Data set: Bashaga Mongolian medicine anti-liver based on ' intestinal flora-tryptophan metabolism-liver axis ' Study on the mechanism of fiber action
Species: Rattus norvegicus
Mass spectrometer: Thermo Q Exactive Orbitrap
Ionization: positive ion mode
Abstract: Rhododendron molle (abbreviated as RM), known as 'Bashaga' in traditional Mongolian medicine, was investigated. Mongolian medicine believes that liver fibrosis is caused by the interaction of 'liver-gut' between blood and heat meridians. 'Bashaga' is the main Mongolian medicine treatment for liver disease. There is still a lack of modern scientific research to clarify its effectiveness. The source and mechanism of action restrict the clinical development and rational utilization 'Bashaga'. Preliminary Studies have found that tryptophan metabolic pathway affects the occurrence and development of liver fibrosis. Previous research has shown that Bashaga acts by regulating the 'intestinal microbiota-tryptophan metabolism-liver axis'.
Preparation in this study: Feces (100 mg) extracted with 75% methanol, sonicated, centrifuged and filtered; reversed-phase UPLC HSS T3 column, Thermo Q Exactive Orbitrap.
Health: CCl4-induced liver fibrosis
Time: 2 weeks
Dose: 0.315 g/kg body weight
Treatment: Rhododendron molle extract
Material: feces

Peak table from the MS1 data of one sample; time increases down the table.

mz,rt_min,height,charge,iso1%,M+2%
201.1638,8.22,8.3e5,-,-,-
207.1744,8.22,7.5e5,-,-,-
219.2107,8.22,7.3e5,-,-,-
347.2578,8.22,7.1e5,-,-,-
312.3623,8.22,6.4e5,-,-,-
245.1899,8.22,5.7e5,-,-,-
229.1948,8.22,5.1e5,-,-,-
313.2522,8.22,4.7e5,-,-,-
327.2680,8.22,4.7e5,-,-,-
405.2998,8.22,3.7e5,-,-,-
165.1639,8.22,3.6e5,-,-,-
393.3147,8.22,3.1e5,-,-,-
702.4628,8.22,3.0e5,-,-,-
177.1274,8.22,2.5e5,-,-,-
475.3785,8.22,2.2e5,-,-,-
105.0703,8.22,2.2e5,-,-,-
287.2368,8.22,2.2e5,-,-,-
495.3080,8.22,2.1e5,-,-,-
195.1744,8.22,2.1e5,-,-,-
415.3028,8.26,2.4e6,-,-,-
299.2579,8.26,2.4e6,-,-,-
204.1383,8.26,1.8e6,-,-,-
193.1588,8.26,1.6e6,1,15,-
450.3577,8.26,1.5e6,-,-,-
359.2942,8.26,1.5e6,-,-,-
397.3099,8.26,1.5e6,1,28,-
455.3137,8.26,1.4e6,-,-,-
189.1638,8.26,1.3e6,1,15,-
175.1482,8.26,1.3e6,-,-,-
337.2370,8.26,1.2e6,-,-,-
203.1794,8.26,1.1e6,-,-,-
515.3345,8.26,9.8e5,1,28,-
231.1743,8.26,9.3e5,-,-,-
429.3364,8.26,9.2e5,1,30,-
161.1325,8.26,8.2e5,-,-,-
221.1536,8.26,7.9e5,-,-,-
487.3399,8.26,7.3e5,-,-,-
259.2055,8.26,7.0e5,-,-,-
320.1043,8.26,7.0e5,-,-,-
133.1012,8.26,6.8e5,-,-,-
407.3154,8.26,6.7e5,-,-,-
159.1168,8.26,6.2e5,-,-,-
147.1168,8.26,5.9e5,-,-,-
173.1326,8.26,5.7e5,-,-,-
475.3416,8.26,5.6e5,1,28,-
145.1012,8.26,5.2e5,-,-,-
464.2903,8.26,5.2e5,-,-,-
485.3610,8.26,4.4e5,-,-,-
119.0858,8.26,4.4e5,-,-,-
716.4412,8.26,4.1e5,1,46,-
389.2682,8.26,4.1e5,-,-,-
247.1693,8.26,3.8e5,-,-,-
465.3573,8.26,3.6e5,-,-,-
165.1275,8.26,3.0e5,-,-,-
291.2318,8.26,2.9e5,-,-,-
217.1588,8.26,2.8e5,-,-,-
319.0964,8.26,2.8e5,-,-,-
465.2966,8.26,2.6e5,-,-,-
213.1636,8.26,2.6e5,-,-,-
203.1430,8.26,2.5e5,-,-,-
329.2475,8.26,2.5e5,-,-,-
495.3452,8.26,2.3e5,-,-,-
185.1537,8.26,2.0e5,-,-,-
407.3305,8.29,1.8e6,1,27,-
466.3681,8.29,1.3e6,-,-,-
170.0601,8.29,1.1e6,-,-,-
360.3105,8.29,6.3e5,-,-,-
480.3447,8.29,5.2e5,1,38,-
258.2426,8.29,4.3e5,-,-,-
151.0754,8.29,4.0e5,-,-,-
343.2631,8.29,3.9e5,-,-,-
572.4367,8.29,3.7e5,-,-,-
374.2249,8.29,3.3e5,-,-,-
377.3201,8.29,3.0e5,-,-,-
552.4018,8.29,2.4e5,-,-,-
493.2927,8.29,2.1e5,-,-,-
573.3172,8.29,2.0e5,-,-,-
179.1431,8.33,1.4e6,-,-,-
188.0706,8.33,1.1e6,-,-,-
418.2985,8.33,7.3e5,-,-,-
528.4104,8.33,5.8e5,-,-,-
323.2705,8.33,3.6e5,-,-,-
482.3605,8.33,3.5e5,-,-,-
265.1797,8.33,2.7e5,-,-,-
484.3842,8.37,7.8e5,-,-,-
267.2317,8.37,6.5e5,-,-,-
377.2689,8.37,5.9e5,-,-,-
300.2613,8.37,4.7e5,-,-,-
315.2528,8.40,1.5e6,-,-,-
440.3582,8.40,1.2e6,-,-,-
396.3321,8.40,9.8e5,-,-,-
221.1170,8.40,4.5e5,-,-,-
161.0961,8.40,3.4e5,-,-,-
138.0550,8.40,2.6e5,-,-,-
204.0866,8.40,2.5e5,-,-,-
431.3248,8.44,1.8e6,-,-,-
335.2790,8.44,1.1e6,-,-,-
373.2735,8.44,9.8e5,1,27,-
468.3080,8.44,7.5e5,-,-,-
291.2526,8.44,7.0e5,-,-,-
